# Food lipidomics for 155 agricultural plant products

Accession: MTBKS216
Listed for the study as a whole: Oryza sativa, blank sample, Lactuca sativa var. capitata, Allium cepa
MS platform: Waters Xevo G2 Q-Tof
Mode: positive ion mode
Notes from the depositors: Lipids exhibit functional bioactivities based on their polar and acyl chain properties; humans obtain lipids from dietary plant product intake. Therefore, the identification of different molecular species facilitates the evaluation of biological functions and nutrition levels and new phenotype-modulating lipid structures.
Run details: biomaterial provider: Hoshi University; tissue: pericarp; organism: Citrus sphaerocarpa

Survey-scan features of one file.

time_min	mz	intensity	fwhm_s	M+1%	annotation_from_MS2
0.34	395.0918	1.7e3	13	-
0.38	403.1372	2.9e5	11	24
0.38	343.1169	1.0e5	8	22	C19H19O6+
0.38	317.1018	3.3e4	13	22
0.38	299.0907	2.5e4	11	18
0.38	217.0500	2.5e4	8	-
0.38	207.0661	1.8e4	9	-
0.38	231.0294	1.7e4	8	12
0.38	431.1325	1.3e4	11	23
0.38	269.0802	9.2e3	7	-
0.38	487.2320	3.1e3	13	-
0.38	505.2411	3.0e3	11	-
0.41	433.1477	5.9e5	8	23
0.41	287.0911	1.0e5	10	19
0.41	427.2084	9.8e3	15	-
0.41	261.1127	2.1e3	12	-
0.45	445.2207	1.8e4	10	27
0.45	462.2475	1.3e4	12	-
0.45	383.2207	1.9e3	8	-
0.48	419.1322	1.2e5	12	24
0.51	373.1269	4.3e5	10	22
0.55	373.0691	3.4e3	19	-
0.55	313.1414	2.2e3	12	-
0.58	389.1219	5.7e4	16	21
0.58	271.0970	8.6e3	8	-
0.62	301.1067	2.8e4	9	18
0.62	233.0447	2.2e4	10	15
0.62	359.1116	1.7e4	10	21
0.62	163.0401	5.7e3	12	11
0.62	269.2011	4.0e3	10	18
0.68	269.1172	3.1e3	10	-
0.68	327.1580	2.4e3	14	24
0.71	201.0188	2.8e3	10	-
0.73	371.1496	3.3e3	7	22
0.75	271.0965	1.7e4	9	-	C16H15O4+
0.75	285.0761	5.9e3	10	16
0.76	203.0341	4.3e4	11	13	C11H7O4+
0.76	261.1128	3.9e3	7	-
0.76	303.0862	2.4e3	9	-
0.80	193.0502	2.9e3	8	16
0.80	268.1927	2.2e3	7	-
0.81	267.1846	4.2e3	7	-
0.81	272.0999	3.0e3	9	-
0.88	245.1175	3.1e3	9	-
0.88	471.2723	2.2e3	7	27
0.89	393.2428	2.4e3	9	-
0.91	393.2397	2.5e3	4	32
0.94	452.3216	1.7e3	7	-
0.95	469.3315	1.5e3	7	-
1.00	427.2112	2.6e3	8	-
1.01	300.1698	1.8e3	3	-
1.02	459.2378	2.1e3	8	-
1.02	217.0862	3.7e3	8	-
1.02	243.1019	1.7e3	8	-
1.06	175.0394	1.6e3	8	18
1.07	299.1639	9.6e3	9	-
1.23	287.0908	7.0e3	7	-
1.24	219.0289	3.5e3	6	-
1.26	355.1532	1.4e4	6	24
1.29	149.0240	4.6e3	6	-
1.30	193.0497	2.3e3	6	15
1.30	316.2838	5.6e3	6	-
1.31	279.1587	1.6e3	6	-
1.38	518.3205	1.5e3	6	-
1.50	318.2998	5.6e3	6	-
1.56	163.0392	5.9e5	7	11
1.56	299.1634	2.1e5	7	22
1.56	137.1329	1.2e5	7	12
1.56	203.0704	3.1e4	7	14
1.56	189.0551	2.8e4	7	10
1.56	215.0702	1.0e4	7	16
1.56	597.3208	9.9e3	7	-
1.56	321.1453	5.1e3	5	-
1.56	231.1013	4.9e3	7	-
1.56	217.0852	3.4e3	7	-
1.56	243.1004	2.6e3	7	-
1.56	201.0544	2.4e3	7	-
1.71	520.3390	2.6e3	10	-
1.74	313.1783	1.1e4	4	23
1.74	203.0328	8.3e3	5	10
1.74	339.1583	2.8e3	4	-
1.80	207.1001	1.6e3	5	-
1.81	504.3221	9.1e3	4	-
1.81	487.2947	5.2e3	4	34
1.82	518.3350	1.6e3	5	27
1.82	545.3546	1.5e3	4	-
1.82	505.3266	3.1e3	4	20
1.82	545.3491	2.0e3	3	-
1.86	483.3452	2.7e3	7	-
1.88	572.4280	1.5e3	7	-
1.89	363.2674	2.3e3	8	-
1.90	555.3989	1.6e3	3	-
1.91	382.2804	2.2e3	14	-
1.91	555.4056	1.6e3	4	-
1.91	572.4385	1.5e3	3	-
1.92	496.3389	7.2e3	5	23
1.93	381.2773	7.1e3	20	-
1.94	495.3466	1.6e3	9	-
1.94	454.2936	2.7e3	3	16
2.01	453.3352	5.3e3	12	39
